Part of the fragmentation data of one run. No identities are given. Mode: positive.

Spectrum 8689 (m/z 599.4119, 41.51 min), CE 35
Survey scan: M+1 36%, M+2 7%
{203.1699, 12%},
{211.2385, 7%},
{221.1401, 100%},
{247.2899, 12%},
{287.1183, 7%},
{299.1361, 19%},
{365.3685, 9%},
{373.3373, 7%},
{391.2001, 39%},
{419.4186, 12%},
{427.3039, 30%},
{507.3169, 39%},
{525.3541, 7%},
{581.3273, 30%}

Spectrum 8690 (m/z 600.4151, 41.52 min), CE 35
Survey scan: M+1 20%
{203.2240, 11%},
{221.1401, 100%},
{222.2581, 13%},
{247.1434, 9%},
{299.2420, 12%},
{365.3901, 8%},
{391.2760, 30%},
{392.3546, 10%},
{419.3210, 14%},
{427.2573, 22%},
{507.3317, 28%},
{508.4216, 13%},
{581.3875, 38%},
{582.3851, 14%}

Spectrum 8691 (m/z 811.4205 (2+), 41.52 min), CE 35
{666.0911, 26%},
{680.1302, 85%},
{681.1116, 13%},
{722.6197, 22%},
{736.3792, 100%},
{737.0489, 100%},
{787.8914, 22%},
{788.7267, 23%},
{793.1359, 13%},
{794.0580, 13%},
{1065.5540, 13%},
{1164.5674, 26%},
{1165.6062, 20%},
{1221.5934, 12%}

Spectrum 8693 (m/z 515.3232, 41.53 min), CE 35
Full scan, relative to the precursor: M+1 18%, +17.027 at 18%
{261.0426, 2%},
{293.1005, 4%},
{353.3137, 3%},
{423.8879, 2%},
{424.9055, 15%},
{425.9424, 6%},
{437.4086, 2%},
{469.1307, 2%},
{470.4683, 2%},
{497.1125, 9%},
{498.1985, 4%},
{499.1127, 8%},
{500.0081, 20%},
{500.9883, 100%}

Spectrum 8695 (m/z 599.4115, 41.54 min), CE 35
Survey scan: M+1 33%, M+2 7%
{181.1941, 6%},
{203.2134, 16%},
{221.1574, 100%},
{247.2311, 10%},
{299.2672, 14%},
{325.2611, 6%},
{365.4457, 7%},
{373.2420, 7%},
{391.2249, 33%},
{419.3909, 14%},
{427.2941, 27%},
{507.2965, 39%},
{563.2866, 7%},
{581.4362, 27%}

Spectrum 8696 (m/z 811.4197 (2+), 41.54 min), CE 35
{666.0927, 18%},
{679.8144, 45%},
{680.6413, 54%},
{722.6602, 21%},
{736.3881, 100%},
{737.0847, 92%},
{788.0959, 31%},
{789.1010, 8%},
{793.1479, 10%},
{801.8308, 10%},
{1065.5142, 11%},
{1164.5374, 25%},
{1165.5741, 13%},
{1221.5525, 11%}

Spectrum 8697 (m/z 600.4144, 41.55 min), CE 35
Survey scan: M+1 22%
{203.2372, 15%},
{221.1656, 100%},
{222.1986, 12%},
{247.1554, 10%},
{299.2563, 17%},
{365.2867, 8%},
{391.2944, 33%},
{392.3492, 9%},
{419.2081, 14%},
{427.2733, 17%},
{507.3144, 33%},
{508.3358, 8%},
{581.3728, 35%},
{582.4388, 15%}

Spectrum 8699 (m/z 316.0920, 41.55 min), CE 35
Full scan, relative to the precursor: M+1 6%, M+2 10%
{206.9338, 18%},
{242.2684, 40%},
{253.0313, 11%},
{260.9634, 100%},
{262.1466, 11%},
{272.2010, 11%},
{272.9647, 32%},
{275.0050, 29%},
{279.1206, 30%},
{280.3146, 43%},
{287.7624, 18%},
{297.3701, 83%},
{298.2751, 94%},
{308.2366, 12%}

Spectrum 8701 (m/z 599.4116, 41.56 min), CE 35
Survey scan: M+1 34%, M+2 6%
{203.2326, 11%},
{207.1526, 6%},
{221.2205, 100%},
{247.1730, 15%},
{299.2744, 13%},
{365.2579, 6%},
{373.2397, 5%},
{391.2301, 28%},
{419.4205, 15%},
{427.3895, 23%},
{507.2827, 36%},
{525.4282, 6%},
{563.3575, 9%},
{581.4570, 27%}

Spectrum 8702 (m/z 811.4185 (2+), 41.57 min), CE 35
{665.9537, 8%},
{680.0695, 50%},
{681.0449, 10%},
{722.6276, 9%},
{736.5792, 100%},
{737.5007, 19%},
{787.8280, 10%},
{788.5750, 13%},
{793.1276, 6%},
{801.6901, 6%},
{1065.4628, 8%},
{1164.5663, 16%},
{1165.6313, 10%},
{1221.5322, 6%}

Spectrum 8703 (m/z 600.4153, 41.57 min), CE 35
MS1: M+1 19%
{207.2248, 7%},
{221.1489, 100%},
{222.1884, 11%},
{247.1109, 12%},
{299.2599, 14%},
{391.2645, 36%},
{392.4047, 8%},
{419.2822, 14%},
{427.3599, 14%},
{428.3064, 7%},
{507.3423, 35%},
{508.3110, 11%},
{581.3929, 38%},
{582.5382, 13%}

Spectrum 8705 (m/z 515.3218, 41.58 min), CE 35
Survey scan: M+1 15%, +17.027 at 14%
{277.0294, 2%},
{293.0793, 4%},
{353.3673, 2%},
{371.1591, 2%},
{424.9341, 19%},
{426.0074, 7%},
{461.2224, 2%},
{469.0858, 2%},
{495.9810, 3%},
{497.1572, 10%},
{498.4648, 6%},
{499.2534, 8%},
{500.1895, 33%},
{501.0308, 100%}

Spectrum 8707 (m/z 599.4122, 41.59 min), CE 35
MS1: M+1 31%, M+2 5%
{203.2394, 11%},
{211.2233, 6%},
{221.2249, 100%},
{247.2266, 9%},
{287.2076, 6%},
{299.3640, 11%},
{365.3105, 8%},
{391.3753, 24%},
{419.3530, 12%},
{427.3486, 19%},
{441.2509, 7%},
{453.3943, 7%},
{507.3245, 33%},
{581.4274, 32%}

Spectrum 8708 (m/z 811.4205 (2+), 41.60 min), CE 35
{666.1049, 12%},
{680.1061, 47%},
{681.0263, 9%},
{722.6250, 15%},
{736.6013, 100%},
{737.5666, 15%},
{788.0740, 17%},
{793.5840, 8%},
{801.7059, 7%},
{1065.5596, 7%},
{1066.5283, 5%},
{1164.5771, 17%},
{1165.5876, 8%},
{1221.5284, 6%}

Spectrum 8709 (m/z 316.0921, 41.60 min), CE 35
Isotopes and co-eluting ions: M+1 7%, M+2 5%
{214.8965, 9%},
{242.2649, 9%},
{260.8181, 32%},
{270.1221, 11%},
{273.1151, 12%},
{274.1642, 12%},
{280.3505, 39%},
{288.7769, 10%},
{293.1670, 10%},
{294.7140, 22%},
{297.2252, 39%},
{298.2199, 100%},
{301.1156, 9%},
{308.8683, 10%}

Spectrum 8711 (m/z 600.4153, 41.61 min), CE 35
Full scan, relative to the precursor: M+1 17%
{203.1612, 13%},
{211.2390, 9%},
{221.1049, 100%},
{222.1414, 12%},
{299.2015, 16%},
{365.3470, 8%},
{391.2621, 34%},
{419.2190, 15%},
{427.2975, 19%},
{428.3505, 8%},
{507.3192, 41%},
{508.3801, 12%},
{581.3760, 38%},
{582.4669, 11%}

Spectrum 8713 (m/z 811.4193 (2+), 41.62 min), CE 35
{665.8253, 13%},
{666.4270, 11%},
{679.8615, 39%},
{680.5772, 56%},
{722.6204, 22%},
{736.2990, 93%},
{737.0424, 100%},
{788.1487, 37%},
{793.5663, 13%},
{801.6055, 11%},
{1065.4540, 12%},
{1164.4594, 25%},
{1165.4655, 16%},
{1221.6018, 13%}

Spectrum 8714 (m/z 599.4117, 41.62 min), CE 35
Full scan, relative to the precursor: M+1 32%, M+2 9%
{182.9885, 7%},
{221.1329, 100%},
{247.2543, 13%},
{299.3239, 14%},
{365.3194, 7%},
{373.3276, 6%},
{391.2669, 33%},
{419.1856, 10%},
{427.2911, 24%},
{441.3691, 7%},
{453.3383, 6%},
{507.3068, 44%},
{525.4107, 7%},
{581.3872, 35%}

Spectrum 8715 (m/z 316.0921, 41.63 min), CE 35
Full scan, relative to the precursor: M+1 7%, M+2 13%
{110.9137, 7%},
{143.1764, 7%},
{159.0283, 7%},
{212.1472, 8%},
{224.2347, 8%},
{250.9253, 16%},
{261.0597, 60%},
{272.9330, 22%},
{280.2598, 27%},
{288.9009, 13%},
{294.2732, 12%},
{295.0011, 13%},
{298.2592, 100%},
{307.9713, 9%}

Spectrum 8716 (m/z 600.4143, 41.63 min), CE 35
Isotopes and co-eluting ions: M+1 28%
{203.1411, 13%},
{221.1352, 100%},
{222.2285, 16%},
{247.1436, 12%},
{299.2888, 18%},
{391.2524, 34%},
{392.3062, 11%},
{419.2974, 12%},
{427.2452, 18%},
{428.4078, 9%},
{507.2764, 40%},
{508.2928, 12%},
{581.3683, 36%},
{582.3835, 19%}

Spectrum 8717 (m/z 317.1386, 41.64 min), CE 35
{135.0966, 44%},
{165.0586, 37%},
{260.8779, 57%},
{262.1151, 13%},
{270.9796, 10%},
{272.9493, 19%},
{280.1909, 35%},
{289.7966, 19%},
{295.1245, 8%},
{298.3700, 100%},
{299.3630, 18%},
{307.8170, 19%},
{308.8169, 26%},
{309.7599, 29%}

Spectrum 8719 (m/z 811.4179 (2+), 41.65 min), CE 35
{666.0351, 14%},
{680.0721, 50%},
{681.0661, 11%},
{722.6856, 12%},
{736.5814, 100%},
{737.5180, 21%},
{787.8538, 12%},
{788.5607, 11%},
{793.2186, 9%},
{801.7286, 7%},
{1065.3999, 8%},
{1164.5518, 19%},
{1165.5737, 12%},
{1221.4738, 7%}

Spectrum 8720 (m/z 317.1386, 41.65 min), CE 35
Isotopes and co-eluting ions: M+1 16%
{135.1597, 100%},
{151.0621, 5%},
{165.1392, 95%},
{207.2356, 4%},
{222.9919, 10%},
{242.2839, 11%},
{243.1861, 4%},
{258.2036, 6%},
{276.0981, 4%},
{280.3171, 15%},
{281.2568, 14%},
{297.7497, 7%},
{301.1049, 5%},
{309.0594, 16%}

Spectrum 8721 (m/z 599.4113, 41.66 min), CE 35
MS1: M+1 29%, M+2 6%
{203.1652, 13%},
{211.0943, 7%},
{221.1418, 100%},
{247.1621, 12%},
{281.1987, 6%},
{287.2357, 6%},
{299.2733, 13%},
{391.3129, 30%},
{419.2356, 10%},
{427.2415, 27%},
{441.4846, 6%},
{507.3149, 51%},
{563.4693, 10%},
{581.3438, 36%}

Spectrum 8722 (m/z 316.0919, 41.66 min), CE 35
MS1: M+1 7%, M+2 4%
{209.2153, 5%},
{235.9401, 5%},
{238.1528, 6%},
{242.2638, 16%},
{250.2726, 10%},
{253.1795, 7%},
{260.9701, 31%},
{267.3213, 7%},
{273.2794, 22%},
{274.7856, 6%},
{297.3426, 29%},
{298.3328, 100%},
{307.1205, 20%},
{313.0480, 5%}

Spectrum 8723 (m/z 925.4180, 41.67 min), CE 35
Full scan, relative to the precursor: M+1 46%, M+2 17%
{341.8394, 36%},
{366.1700, 23%},
{451.4763, 25%},
{512.3402, 32%},
{613.0876, 29%},
{618.9527, 23%},
{667.9821, 24%},
{680.2482, 61%},
{729.4434, 31%},
{759.3014, 63%},
{876.2353, 60%},
{907.0705, 100%},
{907.7650, 54%},
{909.5395, 34%}

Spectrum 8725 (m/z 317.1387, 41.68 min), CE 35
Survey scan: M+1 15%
{103.1258, 1%},
{105.1273, 3%},
{120.1114, 2%},
{135.1664, 100%},
{165.0237, 92%},
{261.0351, 1%},
{271.2755, 3%},
{298.2588, 4%},
{299.2974, 2%},
{309.0599, 1%}

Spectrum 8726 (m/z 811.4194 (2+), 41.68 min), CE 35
{666.0219, 24%},
{679.8132, 41%},
{680.5414, 59%},
{722.6262, 22%},
{736.2964, 99%},
{737.0239, 100%},
{788.1018, 34%},
{793.4751, 10%},
{801.7226, 12%},
{1065.4935, 12%},
{1164.4911, 31%},
{1165.5101, 17%},
{1221.5946, 10%},
{1222.5675, 9%}

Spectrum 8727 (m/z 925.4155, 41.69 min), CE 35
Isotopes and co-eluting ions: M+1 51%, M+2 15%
{271.1644, 43%},
{279.0898, 32%},
{449.4627, 42%},
{538.0146, 33%},
{638.3002, 29%},
{657.2178, 37%},
{726.2150, 27%},
{743.2063, 71%},
{763.1586, 63%},
{796.1768, 28%},
{807.6927, 36%},
{878.9305, 26%},
{907.2831, 61%},
{910.3495, 100%}

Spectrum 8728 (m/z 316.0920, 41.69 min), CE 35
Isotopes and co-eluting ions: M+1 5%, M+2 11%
{144.9207, 8%},
{189.9148, 11%},
{195.0608, 24%},
{228.8997, 10%},
{249.8598, 9%},
{255.1934, 19%},
{261.0197, 99%},
{269.9904, 11%},
{273.1531, 100%},
{280.3231, 29%},
{290.1447, 13%},
{291.2142, 8%},
{301.2175, 12%},
{316.0932, 9%}

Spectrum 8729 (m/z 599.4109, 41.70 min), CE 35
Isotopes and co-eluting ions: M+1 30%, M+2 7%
{183.1836, 7%},
{203.2505, 15%},
{221.1286, 100%},
{247.2222, 12%},
{299.1822, 9%},
{365.3026, 9%},
{373.3476, 8%},
{391.4027, 42%},
{419.4132, 16%},
{427.1904, 16%},
{441.3205, 9%},
{507.3085, 68%},
{563.3563, 12%},
{581.3890, 44%}

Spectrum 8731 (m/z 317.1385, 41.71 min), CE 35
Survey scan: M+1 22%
{105.0297, 4%},
{135.1665, 100%},
{151.1156, 5%},
{165.1398, 92%},
{223.0784, 4%},
{242.2126, 7%},
{261.1750, 5%},
{263.2961, 4%},
{271.2754, 4%},
{273.9550, 5%},
{275.9985, 3%},
{280.2978, 6%},
{298.3018, 20%},
{299.2193, 7%}

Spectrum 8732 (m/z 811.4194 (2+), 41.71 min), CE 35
{666.1315, 19%},
{680.0768, 83%},
{681.0506, 18%},
{722.6307, 23%},
{736.3056, 74%},
{737.0369, 100%},
{787.8225, 17%},
{788.5075, 17%},
{793.2374, 12%},
{1065.5083, 10%},
{1066.5283, 9%},
{1164.4966, 28%},
{1165.5344, 16%},
{1221.6018, 10%}

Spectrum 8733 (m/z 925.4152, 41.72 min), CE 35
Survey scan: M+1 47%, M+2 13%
{536.0575, 61%},
{559.7976, 92%},
{601.1840, 43%},
{647.3146, 60%},
{664.2502, 44%},
{739.1631, 100%},
{756.9846, 74%},
{762.6727, 48%},
{811.6816, 41%},
{853.5656, 73%},
{857.1471, 43%},
{893.7507, 70%},
{895.4586, 42%},
{907.4279, 92%}

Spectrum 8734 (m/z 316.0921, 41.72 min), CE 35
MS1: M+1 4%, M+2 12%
{189.1767, 7%},
{242.2635, 32%},
{244.1566, 5%},
{250.0182, 7%},
{259.2560, 7%},
{260.9999, 29%},
{273.1407, 14%},
{274.2877, 9%},
{280.2256, 17%},
{283.2059, 5%},
{293.8555, 9%},
{294.7094, 5%},
{297.2940, 38%},
{298.2330, 100%}

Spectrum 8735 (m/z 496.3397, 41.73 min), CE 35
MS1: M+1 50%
{184.1282, 34%},
{478.3407, 100%}

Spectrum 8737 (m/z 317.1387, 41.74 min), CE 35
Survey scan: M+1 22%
{135.0854, 26%},
{151.1225, 10%},
{165.0530, 27%},
{234.1704, 17%},
{242.2233, 18%},
{261.0095, 44%},
{262.0168, 20%},
{271.2208, 11%},
{272.9778, 9%},
{280.2020, 15%},
{294.1884, 10%},
{294.7977, 9%},
{298.3248, 100%},
{308.8385, 23%}

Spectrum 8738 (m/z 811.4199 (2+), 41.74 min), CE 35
{665.8682, 13%},
{666.5466, 12%},
{679.8152, 43%},
{680.4189, 44%},
{681.0391, 18%},
{722.6588, 20%},
{736.3546, 100%},
{737.0836, 97%},
{788.1710, 32%},
{793.2291, 11%},
{1065.4983, 11%},
{1164.5400, 25%},
{1165.5372, 17%},
{1221.5322, 9%}

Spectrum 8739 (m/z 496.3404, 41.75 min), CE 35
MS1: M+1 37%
{184.1232, 38%},
{478.3243, 100%}

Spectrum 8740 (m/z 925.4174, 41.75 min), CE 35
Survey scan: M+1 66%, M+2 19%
{515.4064, 26%},
{518.5079, 18%},
{559.3161, 14%},
{613.6556, 20%},
{644.4859, 16%},
{647.2253, 17%},
{699.1429, 14%},
{823.0762, 17%},
{840.4213, 18%},
{880.4335, 16%},
{893.2874, 17%},
{906.3137, 17%},
{907.3204, 100%},
{910.1484, 20%}

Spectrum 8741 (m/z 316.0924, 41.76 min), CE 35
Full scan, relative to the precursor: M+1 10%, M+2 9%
{176.8770, 12%},
{199.1633, 10%},
{242.0794, 30%},
{249.1731, 14%},
{251.0679, 18%},
{260.9800, 68%},
{266.7706, 16%},
{270.1682, 15%},
{273.3019, 49%},
{279.1302, 22%},
{280.3449, 41%},
{287.3234, 18%},
{298.3524, 100%},
{300.3230, 17%}

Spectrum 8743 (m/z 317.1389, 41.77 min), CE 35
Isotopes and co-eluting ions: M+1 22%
{135.1449, 100%},
{151.0037, 4%},
{165.1517, 87%},
{242.2096, 13%},
{243.2123, 5%},
{261.0181, 8%},
{271.2515, 12%},
{280.3462, 9%},
{294.7493, 4%},
{299.3051, 11%},
{300.1367, 4%},
{301.0643, 3%},
{308.9713, 14%},
{310.1425, 5%}

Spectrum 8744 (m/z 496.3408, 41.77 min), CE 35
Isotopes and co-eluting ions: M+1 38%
{184.1656, 38%},
{258.1412, 1%},
{478.3986, 100%}

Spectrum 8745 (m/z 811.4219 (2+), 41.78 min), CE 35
{666.0809, 13%},
{680.0567, 49%},
{681.0732, 11%},
{722.6426, 13%},
{736.6179, 100%},
{737.5204, 14%},
{787.8091, 10%},
{788.5597, 13%},
{793.4966, 6%},
{801.8297, 7%},
{1065.4202, 7%},
{1164.5613, 18%},
{1165.5236, 9%},
{1221.5482, 6%}

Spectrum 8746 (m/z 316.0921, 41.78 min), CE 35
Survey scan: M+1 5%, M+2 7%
{144.9373, 16%},
{203.0556, 21%},
{212.2635, 15%},
{224.1886, 13%},
{228.0355, 15%},
{245.0675, 17%},
{255.1870, 16%},
{261.0065, 100%},
{270.0326, 63%},
{273.2745, 16%},
{275.0425, 28%},
{279.1578, 19%},
{288.0424, 34%},
{300.6803, 14%}

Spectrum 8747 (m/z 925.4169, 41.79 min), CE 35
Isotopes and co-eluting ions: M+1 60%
{500.0095, 31%},
{568.0957, 28%},
{571.1610, 26%},
{608.1577, 25%},
{681.3470, 37%},
{763.4487, 45%},
{870.0803, 33%},
{871.0588, 84%},
{879.2026, 50%},
{880.7261, 32%},
{889.5895, 25%},
{903.6906, 46%},
{907.2025, 100%},
{907.8768, 32%}

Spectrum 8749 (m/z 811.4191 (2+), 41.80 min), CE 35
{665.8206, 7%},
{680.0895, 50%},
{680.9804, 11%},
{722.3549, 9%},
{723.0355, 7%},
{736.5767, 100%},
{737.5081, 19%},
{788.0778, 22%},
{793.2737, 8%},
{801.6660, 8%},
{1065.4481, 8%},
{1164.5571, 17%},
{1165.5830, 10%},
{1221.5978, 7%}

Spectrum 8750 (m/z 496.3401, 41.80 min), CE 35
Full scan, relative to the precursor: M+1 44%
{184.1562, 35%},
{478.4013, 100%}

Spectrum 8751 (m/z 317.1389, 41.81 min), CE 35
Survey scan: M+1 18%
{135.1571, 100%},
{165.1452, 99%},
{242.2812, 11%},
{260.9062, 39%},
{261.9223, 9%},
{274.0120, 10%},
{280.8936, 16%},
{289.2341, 13%},
{298.3501, 79%},
{299.3392, 19%},
{302.3679, 9%},
{307.2533, 13%},
{308.9266, 19%},
{309.8264, 17%}

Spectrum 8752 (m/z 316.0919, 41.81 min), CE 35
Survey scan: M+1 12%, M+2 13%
{207.9872, 13%},
{214.1350, 10%},
{223.0067, 8%},
{260.9667, 42%},
{270.1273, 44%},
{272.0865, 11%},
{273.0610, 33%},
{275.0367, 11%},
{279.1667, 28%},
{288.3040, 19%},
{297.3403, 100%},
{307.1028, 28%},
{307.8345, 9%},
{308.6792, 10%}

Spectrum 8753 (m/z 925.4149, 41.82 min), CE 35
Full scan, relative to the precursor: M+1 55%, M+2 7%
{421.3749, 68%},
{505.7220, 66%},
{609.2643, 47%},
{683.2612, 50%},
{741.4370, 60%},
{809.0507, 50%},
{840.6129, 95%},
{847.7830, 97%},
{872.8498, 85%},
{879.9720, 48%},
{902.1461, 100%},
{905.4000, 81%},
{906.7121, 52%},
{907.8871, 100%}

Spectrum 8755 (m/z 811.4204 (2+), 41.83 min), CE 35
{665.9980, 10%},
{680.0714, 51%},
{681.0504, 11%},
{722.6380, 13%},
{736.6100, 100%},
{737.5558, 20%},
{787.8293, 8%},
{788.5330, 13%},
{793.0442, 7%},
{801.9905, 7%},
{1065.5470, 7%},
{1164.5374, 16%},
{1165.6071, 9%},
{1221.5620, 8%}

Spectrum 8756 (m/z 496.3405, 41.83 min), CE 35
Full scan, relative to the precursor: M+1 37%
{184.0950, 36%},
{478.3552, 100%}

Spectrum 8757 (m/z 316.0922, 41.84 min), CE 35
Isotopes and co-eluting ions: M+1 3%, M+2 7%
{240.2960, 11%},
{250.3025, 18%},
{257.0829, 12%},
{260.8709, 38%},
{270.2480, 56%},
{271.9852, 15%},
{273.1976, 27%},
{274.3314, 15%},
{275.0525, 23%},
{280.2629, 50%},
{286.0363, 19%},
{287.1649, 15%},
{297.3233, 57%},
{298.2298, 100%}

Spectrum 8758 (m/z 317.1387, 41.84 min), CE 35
{165.1683, 11%},
{198.8396, 7%},
{242.2056, 19%},
{260.9994, 18%},
{262.0172, 7%},
{272.9411, 11%},
{276.2537, 8%},
{280.2149, 10%},
{288.7229, 14%},
{294.8044, 16%},
{298.3415, 100%},
{299.2941, 11%},
{308.0479, 12%},
{309.7430, 15%}

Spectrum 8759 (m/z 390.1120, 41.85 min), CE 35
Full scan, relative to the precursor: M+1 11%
{136.9859, 15%},
{149.0998, 10%},
{298.1091, 11%},
{307.9627, 100%},
{333.8746, 13%},
{344.3372, 21%},
{345.9436, 14%},
{360.8390, 13%},
{366.6669, 16%},
{372.2917, 44%},
{374.9763, 17%},
{375.9757, 22%},
{379.9618, 21%},
{380.9736, 43%}

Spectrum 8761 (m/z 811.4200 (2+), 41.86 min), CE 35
{666.0534, 14%},
{679.8404, 29%},
{680.4705, 21%},
{722.6774, 14%},
{736.5815, 100%},
{737.4920, 19%},
{788.0741, 17%},
{789.0203, 6%},
{793.1829, 6%},
{801.8151, 7%},
{1065.5404, 8%},
{1164.5845, 15%},
{1165.5165, 12%},
{1221.5490, 7%}

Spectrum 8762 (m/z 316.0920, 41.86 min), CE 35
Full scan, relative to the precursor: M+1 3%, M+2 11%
{132.9961, 13%},
{190.0569, 10%},
{242.2078, 16%},
{250.1517, 10%},
{251.0755, 10%},
{260.9861, 29%},
{270.1183, 16%},
{273.2271, 16%},
{274.9952, 13%},
{280.3055, 42%},
{281.2572, 9%},
{288.1777, 26%},
{293.1031, 10%},
{298.3042, 100%}

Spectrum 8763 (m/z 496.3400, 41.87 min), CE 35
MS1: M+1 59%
{184.1181, 40%},
{478.3395, 100%}

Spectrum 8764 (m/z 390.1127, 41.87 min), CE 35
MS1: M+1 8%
{164.1165, 35%},
{165.0905, 31%},
{284.0161, 16%},
{297.8659, 11%},
{304.7202, 12%},
{307.9916, 100%},
{322.1516, 29%},
{323.2399, 12%},
{347.1704, 16%},
{347.9695, 19%},
{367.2005, 12%},
{372.3932, 49%},
{376.1521, 15%},
{380.8913, 28%}

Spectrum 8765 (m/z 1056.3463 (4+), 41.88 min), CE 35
{409.2345, 40%},
{880.7157, 19%},
{905.6788, 26%},
{918.6001, 100%},
{919.3201, 41%},
{1193.6744, 25%},
{1194.6956, 29%},
{1238.4663, 26%},
{1259.8247, 25%},
{1271.5946, 37%},
{1365.9869, 15%},
{1808.0476, 24%},
{1879.0188, 18%},
{1980.1288, 17%}

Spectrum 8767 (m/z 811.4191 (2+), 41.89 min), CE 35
{665.7870, 8%},
{666.5364, 7%},
{680.0741, 53%},
{681.0245, 8%},
{722.4026, 7%},
{723.0645, 8%},
{736.5780, 100%},
{737.4988, 20%},
{787.8792, 11%},
{788.6907, 12%},
{1065.5071, 8%},
{1164.5420, 14%},
{1165.5376, 7%},
{1221.6011, 7%}

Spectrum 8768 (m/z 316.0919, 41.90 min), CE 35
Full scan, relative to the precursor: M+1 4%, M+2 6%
{160.9960, 12%},
{241.8251, 22%},
{251.1117, 13%},
{254.0237, 13%},
{260.9502, 49%},
{270.2568, 27%},
{273.2877, 18%},
{274.8914, 28%},
{278.9875, 15%},
{288.1725, 10%},
{298.3396, 100%},
{300.1643, 28%},
{306.9865, 26%},
{307.7596, 13%}

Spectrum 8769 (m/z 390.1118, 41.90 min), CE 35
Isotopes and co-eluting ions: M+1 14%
{165.0455, 17%},
{166.1096, 17%},
{211.2547, 17%},
{307.9191, 100%},
{312.9938, 17%},
{322.2190, 23%},
{331.6687, 20%},
{344.3167, 57%},
{348.1377, 19%},
{362.3948, 29%},
{372.4259, 80%},
{375.0588, 40%},
{375.7770, 18%},
{381.0980, 39%}

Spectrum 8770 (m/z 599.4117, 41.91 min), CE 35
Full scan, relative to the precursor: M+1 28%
{181.2016, 6%},
{203.2483, 14%},
{209.2417, 6%},
{221.2298, 100%},
{247.2019, 8%},
{299.2170, 11%},
{391.2517, 27%},
{419.1909, 8%},
{427.4029, 15%},
{507.4306, 37%},
{525.2449, 7%},
{543.4282, 6%},
{563.3486, 7%},
{581.4709, 33%}

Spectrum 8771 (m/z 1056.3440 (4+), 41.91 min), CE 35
{409.1466, 23%},
{777.2894, 19%},
{778.5629, 26%},
{852.7163, 20%},
{870.1624, 31%},
{918.4645, 48%},
{963.1624, 19%},
{1194.0034, 25%},
{1238.7191, 79%},
{1239.3772, 25%},
{1260.0120, 19%},
{1266.4810, 24%},
{1271.7047, 100%},
{1301.3401, 21%}

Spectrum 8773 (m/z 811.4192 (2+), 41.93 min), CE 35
{666.0812, 13%},
{680.0854, 49%},
{681.0064, 10%},
{722.6822, 12%},
{727.7407, 4%},
{736.5735, 100%},
{737.4128, 15%},
{788.1055, 19%},
{793.1441, 9%},
{801.6314, 5%},
{1065.4578, 8%},
{1164.5688, 17%},
{1165.6215, 9%},
{1221.5171, 6%}

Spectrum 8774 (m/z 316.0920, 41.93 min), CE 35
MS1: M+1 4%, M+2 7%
{212.1621, 12%},
{242.1642, 19%},
{255.3020, 10%},
{261.1143, 30%},
{269.8423, 22%},
{273.1689, 16%},
{279.7924, 18%},
{282.9208, 15%},
{287.6942, 17%},
{298.2727, 100%},
{300.1027, 14%},
{302.7743, 10%},
{307.0246, 27%},
{308.3363, 12%}

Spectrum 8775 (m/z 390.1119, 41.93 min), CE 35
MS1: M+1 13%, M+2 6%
{164.0093, 27%},
{165.1644, 68%},
{178.1968, 29%},
{307.9727, 100%},
{348.2031, 27%},
{349.1963, 38%},
{353.1436, 23%},
{358.2438, 23%},
{362.1581, 16%},
{362.9864, 19%},
{371.4204, 50%},
{372.3813, 46%},
{375.0299, 18%},
{380.7213, 17%}

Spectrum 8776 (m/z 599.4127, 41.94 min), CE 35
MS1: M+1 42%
{203.0657, 13%},
{211.0378, 7%},
{221.2128, 100%},
{247.1216, 7%},
{287.3203, 8%},
{299.2447, 11%},
{365.2466, 7%},
{387.3803, 9%},
{391.3400, 36%},
{419.4622, 8%},
{427.2855, 24%},
{507.2947, 49%},
{563.3676, 10%},
{581.4158, 42%}

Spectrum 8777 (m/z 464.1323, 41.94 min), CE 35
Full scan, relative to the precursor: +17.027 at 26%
{194.1210, 20%},
{195.0749, 100%},
{209.1102, 67%},
{267.1464, 18%},
{303.1323, 26%},
{418.0389, 15%},
{419.7838, 14%},
{435.0515, 22%},
{436.4388, 27%},
{442.3262, 14%},
{445.2636, 60%},
{446.3716, 94%},
{448.5294, 41%},
{454.6645, 25%}

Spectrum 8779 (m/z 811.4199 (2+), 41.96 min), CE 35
{665.9916, 13%},
{680.1378, 53%},
{681.0355, 8%},
{722.6784, 12%},
{736.6112, 100%},
{737.4904, 20%},
{787.8477, 9%},
{788.5126, 12%},
{793.1618, 6%},
{793.9583, 5%},
{1065.3848, 8%},
{1164.5710, 17%},
{1165.5537, 13%},
{1221.5723, 8%}

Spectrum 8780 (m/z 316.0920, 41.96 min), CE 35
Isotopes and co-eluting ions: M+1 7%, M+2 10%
{175.0693, 9%},
{176.9564, 12%},
{212.2624, 9%},
{259.2039, 7%},
{260.9246, 63%},
{270.1370, 8%},
{272.9734, 21%},
{273.9125, 8%},
{279.1176, 16%},
{280.2471, 25%},
{292.9622, 7%},
{297.3524, 100%},
{298.2940, 76%},
{302.0376, 7%}

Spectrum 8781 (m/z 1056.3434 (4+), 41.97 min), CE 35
{574.1322, 21%},
{632.8994, 29%},
{702.4342, 22%},
{837.8354, 29%},
{918.4424, 40%},
{1017.3010, 35%},
{1038.2228, 47%},
{1194.0903, 90%},
{1238.7507, 79%},
{1259.6782, 44%},
{1272.0603, 100%},
{1343.9745, 41%},
{1414.5709, 25%},
{1471.7485, 22%}

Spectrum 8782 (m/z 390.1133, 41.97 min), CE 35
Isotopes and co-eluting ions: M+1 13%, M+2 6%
{163.9839, 19%},
{165.0269, 22%},
{308.0291, 100%},
{318.2975, 9%},
{331.1328, 9%},
{346.3842, 24%},
{348.8370, 39%},
{362.0648, 9%},
{363.7343, 13%},
{366.8683, 9%},
{371.4253, 48%},
{372.3421, 29%},
{375.0421, 21%},
{380.9104, 14%}

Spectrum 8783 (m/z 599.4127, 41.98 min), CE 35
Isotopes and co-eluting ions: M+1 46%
{203.1603, 12%},
{211.2177, 7%},
{221.2333, 100%},
{247.1244, 7%},
{287.2619, 9%},
{299.3376, 8%},
{365.3289, 7%},
{391.2559, 32%},
{419.2705, 9%},
{427.3470, 16%},
{506.6556, 6%},
{507.3921, 37%},
{563.3254, 8%},
{581.4731, 40%}

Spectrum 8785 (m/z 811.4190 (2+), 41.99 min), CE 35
{666.0703, 18%},
{679.8824, 46%},
{680.6710, 47%},
{722.5779, 16%},
{736.2918, 92%},
{737.0195, 100%},
{787.8738, 18%},
{788.5590, 20%},
{793.3058, 12%},
{801.6876, 11%},
{1065.4883, 10%},
{1164.5347, 24%},
{1165.5503, 16%},
{1221.5721, 9%}

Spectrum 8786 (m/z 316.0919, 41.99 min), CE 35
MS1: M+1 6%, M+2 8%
{151.1562, 5%},
{173.9165, 10%},
{242.1252, 6%},
{250.2280, 7%},
{259.1262, 5%},
{260.9883, 38%},
{269.2878, 8%},
{272.1776, 6%},
{273.2879, 15%},
{298.2330, 100%},
{301.0684, 7%},
{306.2921, 13%},
{307.9004, 17%},
{309.2280, 6%}

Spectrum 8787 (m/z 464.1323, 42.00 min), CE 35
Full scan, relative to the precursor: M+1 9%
{192.9830, 40%},
{195.1289, 81%},
{208.0554, 23%},
{209.1072, 100%},
{210.2073, 18%},
{334.0030, 25%},
{383.3687, 44%},
{417.8615, 27%},
{428.4129, 26%},
{432.3490, 25%},
{445.3773, 60%},
{446.3416, 44%},
{450.0132, 26%},
{454.6510, 24%}

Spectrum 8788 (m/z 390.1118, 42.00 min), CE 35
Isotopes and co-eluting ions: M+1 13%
{136.9932, 25%},
{164.0850, 33%},
{165.0914, 18%},
{308.0266, 100%},
{322.0799, 40%},
{334.1627, 25%},
{344.1954, 22%},
{349.0178, 51%},
{354.0237, 22%},
{368.1872, 15%},
{371.2121, 19%},
{372.2371, 57%},
{373.7750, 25%},
{375.0292, 31%}

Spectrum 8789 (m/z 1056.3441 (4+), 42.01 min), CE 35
{508.1266, 16%},
{714.7957, 14%},
{918.5731, 92%},
{1148.2094, 23%},
{1150.5703, 14%},
{1194.1370, 72%},
{1233.6079, 17%},
{1239.0822, 30%},
{1259.3013, 29%},
{1260.2515, 39%},
{1271.8240, 100%},
{1272.4961, 26%},
{1508.1893, 13%},
{1743.1068, 15%}

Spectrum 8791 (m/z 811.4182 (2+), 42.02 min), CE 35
{666.0372, 13%},
{680.0809, 48%},
{681.0366, 9%},
{722.3542, 8%},
{723.0546, 9%},
{736.6025, 100%},
{737.4766, 20%},
{787.7989, 11%},
{788.4011, 8%},
{793.2091, 6%},
{1065.5634, 7%},
{1164.4995, 15%},
{1165.5149, 11%},
{1221.5623, 6%}

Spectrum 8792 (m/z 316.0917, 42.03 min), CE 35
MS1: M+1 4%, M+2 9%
{190.9369, 10%},
{232.2354, 12%},
{242.2472, 21%},
{255.1310, 12%},
{261.0318, 34%},
{271.8287, 25%},
{273.1625, 23%},
{274.2777, 10%},
{279.0565, 17%},
{290.0490, 12%},
{293.1884, 10%},
{295.1402, 9%},
{297.2932, 100%},
{298.3260, 98%}

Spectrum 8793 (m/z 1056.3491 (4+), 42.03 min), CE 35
{409.4015, 43%},
{789.1677, 43%},
{853.5344, 38%},
{910.1787, 60%},
{918.3384, 55%},
{919.1865, 87%},
{1194.0475, 76%},
{1195.3772, 100%},
{1238.9257, 65%},
{1259.6060, 40%},
{1272.1810, 44%},
{1301.2167, 34%},
{1344.1886, 32%},
{1358.3690, 31%}

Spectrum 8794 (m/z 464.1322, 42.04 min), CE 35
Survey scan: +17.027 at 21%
{193.1383, 36%},
{195.1086, 62%},
{197.1783, 27%},
{208.1138, 48%},
{209.0816, 69%},
{371.1994, 22%},
{383.2026, 27%},
{393.4580, 24%},
{427.7527, 21%},
{436.3033, 21%},
{440.9630, 35%},
{446.1382, 100%},
{448.2129, 25%},
{455.3499, 18%}

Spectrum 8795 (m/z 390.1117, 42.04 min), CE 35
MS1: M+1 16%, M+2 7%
{164.1229, 16%},
{165.2098, 20%},
{262.3204, 14%},
{293.1631, 27%},
{308.0596, 100%},
{344.3668, 19%},
{346.0002, 24%},
{346.8038, 18%},
{348.9607, 29%},
{371.3615, 32%},
{372.3514, 28%},
{373.2681, 21%},
{374.9174, 35%},
{380.7048, 19%}

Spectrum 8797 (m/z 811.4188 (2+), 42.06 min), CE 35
{666.0754, 9%},
{680.0810, 43%},
{681.0475, 11%},
{722.6313, 12%},
{736.5672, 100%},
{737.4706, 16%},
{788.1229, 22%},
{793.2145, 8%},
{801.7745, 5%},
{1065.4865, 8%},
{1164.5286, 15%},
{1165.5999, 9%},
{1221.5476, 6%},
{1222.5544, 6%}

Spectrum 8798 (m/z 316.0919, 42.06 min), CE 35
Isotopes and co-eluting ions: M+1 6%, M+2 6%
{126.9711, 17%},
{212.0045, 11%},
{227.1461, 12%},
{231.1344, 13%},
{261.1265, 100%},
{262.3064, 14%},
{269.8343, 29%},
{273.2014, 18%},
{274.7070, 21%},
{278.8743, 13%},
{279.8780, 16%},
{287.2167, 16%},
{288.0582, 13%},
{296.8589, 20%}

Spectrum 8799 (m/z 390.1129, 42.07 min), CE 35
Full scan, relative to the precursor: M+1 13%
{164.1275, 21%},
{165.1374, 35%},
{307.9324, 100%},
{335.1298, 19%},
{344.0509, 25%},
{346.0722, 38%},
{349.1408, 50%},
{359.8210, 22%},
{362.4124, 27%},
{372.3458, 44%},
{374.4018, 26%},
{375.2709, 31%},
{380.7405, 27%},
{387.9966, 23%}

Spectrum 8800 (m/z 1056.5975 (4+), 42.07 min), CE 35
{607.2777, 13%},
{852.9092, 18%},
{918.2935, 52%},
{964.4600, 15%},
{1038.6182, 13%},
{1087.2078, 20%},
{1184.6443, 26%},
{1185.5944, 16%},
{1194.4834, 28%},
{1239.1417, 33%},
{1272.0494, 100%},
{1301.1127, 34%},
{1978.2616, 14%},
{1979.9783, 13%}

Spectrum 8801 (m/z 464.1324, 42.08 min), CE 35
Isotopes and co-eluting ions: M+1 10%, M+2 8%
{193.2133, 42%},
{195.0782, 87%},
{208.1754, 52%},
{208.9646, 86%},
{324.9246, 43%},
{356.7911, 26%},
{383.3606, 51%},
{417.6953, 31%},
{427.8123, 22%},
{436.4504, 27%},
{442.4785, 22%},
{445.4301, 66%},
{446.3525, 100%},
{449.2215, 25%}

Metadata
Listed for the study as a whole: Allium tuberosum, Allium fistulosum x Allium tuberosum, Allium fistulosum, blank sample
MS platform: LTQ-FT (Thermo Fisher Scientific)
Sample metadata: tissue: leaf; organism: Allium fistulosum x Allium tuberosum; cultivar: Nakamidori
Dataset: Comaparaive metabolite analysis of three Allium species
